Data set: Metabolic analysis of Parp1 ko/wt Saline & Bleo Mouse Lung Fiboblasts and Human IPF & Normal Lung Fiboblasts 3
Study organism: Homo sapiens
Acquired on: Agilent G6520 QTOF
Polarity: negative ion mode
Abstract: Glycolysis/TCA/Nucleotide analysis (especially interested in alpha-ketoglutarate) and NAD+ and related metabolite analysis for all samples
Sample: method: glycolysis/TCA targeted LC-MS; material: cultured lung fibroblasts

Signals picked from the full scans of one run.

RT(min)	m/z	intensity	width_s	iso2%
0.79	316.062	5.7e2	37	-
0.82	808.131	4.5e2	11	-
0.84	984.985	5.3e2	9	-
0.85	305.018	9.4e2	14	-
0.85	177.042	8.3e2	6	-
0.85	242.173	6.6e2	24	-
0.85	325.015	6.2e2	23	-
0.85	181.001	6.0e2	9	-
0.85	116.072	5.5e2	12	-
0.85	347.090	4.5e2	10	-
0.85	1006.969	4.3e2	12	-
0.87	312.907	6.2e2	61	-
0.87	1034.999	5.3e2	7	-
0.87	174.953	5.1e2	17	-
0.89	262.059	6.9e2	17	-
0.89	279.233	6.0e2	12	-
0.90	269.242	6.1e2	13	-
0.90	311.168	5.4e2	25	-
0.90	265.146	5.0e2	22	-
0.90	280.979	4.8e2	8	-
0.92	136.890	6.7e2	31	-
0.92	150.934	6.3e2	16	-
0.92	271.158	5.3e2	34	-
0.92	386.816	4.5e2	13	-
0.94	151.049	5.4e2	22	-
0.94	339.029	5.3e2	17	-
0.94	211.063	5.0e2	36	-
0.95	209.068	6.3e2	13	-
0.95	113.019	6.3e2	13	-
0.95	286.106	5.9e2	9	-
0.95	724.480	5.0e2	24	-
0.95	450.099	4.8e2	20	-
1.02	250.037	5.1e2	19	-
1.02	423.090	4.7e2	7	-
1.02	481.964	4.7e2	18	-
1.04	340.996	6.8e2	11	-
1.04	357.933	5.6e2	7	-
1.05	173.954	4.5e2	24	-
1.09	293.177	6.3e2	15	-
1.10	271.080	6.5e2	13	-
1.10	223.021	6.1e2	15	-
1.12	1007.997	7.8e2	12	-
1.12	225.079	5.5e2	23	-
1.12	136.936	4.8e2	17	-
1.12	311.164	4.7e2	9	-
1.15	253.214	9.9e2	13	-
1.15	357.927	7.7e2	9	-
1.15	117.016	5.3e2	9	-
1.15	387.014	5.2e2	10	-
1.15	339.030	4.3e2	10	-
1.17	316.060	5.8e2	10	-
1.20	388.821	5.4e2	14	-
1.20	682.587	4.6e2	23	-
1.22	897.014	8.1e2	21	-
1.22	269.247	6.8e2	14	-
1.22	347.009	6.8e2	26	-
1.22	840.008	4.6e2	17	-
1.24	199.168	7.7e2	57	-
1.24	177.038	7.4e2	9	-
1.24	225.082	5.9e2	5	-
1.24	388.813	5.1e2	10	-
1.24	265.147	4.5e2	13	-
1.25	357.932	7.6e2	13	-
1.25	262.062	6.9e2	20	-
1.25	136.935	5.2e2	7	-
1.25	960.973	4.6e2	17	-
1.25	332.917	4.4e2	23	-
1.25	211.067	4.4e2	7	-
1.27	417.071	9.5e2	20	-
1.27	176.988	9.4e2	22	-
1.27	151.050	7.5e2	16	-
1.27	340.991	5.8e2	9	-
1.27	828.980	5.4e2	21	-
1.27	1006.977	4.8e2	29	-
1.27	180.998	4.6e2	5	-
1.29	253.218	9.7e2	5	-
1.29	330.918	8.1e2	81	-
1.29	269.242	6.3e2	8	-
1.29	187.097	5.3e2	9	-
1.30	194.905	8.0e2	13	-
1.30	136.892	7.3e2	24	-
1.32	311.168	6.7e2	16	-
1.34	209.069	6.8e2	13	-
1.34	305.250	5.9e2	16	-
1.34	113.022	5.8e2	28	-
1.34	215.033	5.8e2	10	-
1.34	423.087	5.3e2	10	-
1.34	909.998	5.1e2	17	-
1.34	989.013	5.1e2	17	-
1.35	279.232	5.6e2	36	-
1.37	271.085	7.4e2	45	-
1.37	469.945	5.0e2	64	-
1.37	858.971	5.0e2	5	-
1.37	985.003	4.5e2	10	-
1.39	177.040	7.6e2	25	-
1.39	223.022	6.9e2	9	-
1.39	271.154	5.6e2	15	-
1.39	242.178	4.6e2	9	-
1.40	293.175	7.1e2	21	-
1.40	276.045	4.9e2	9	-
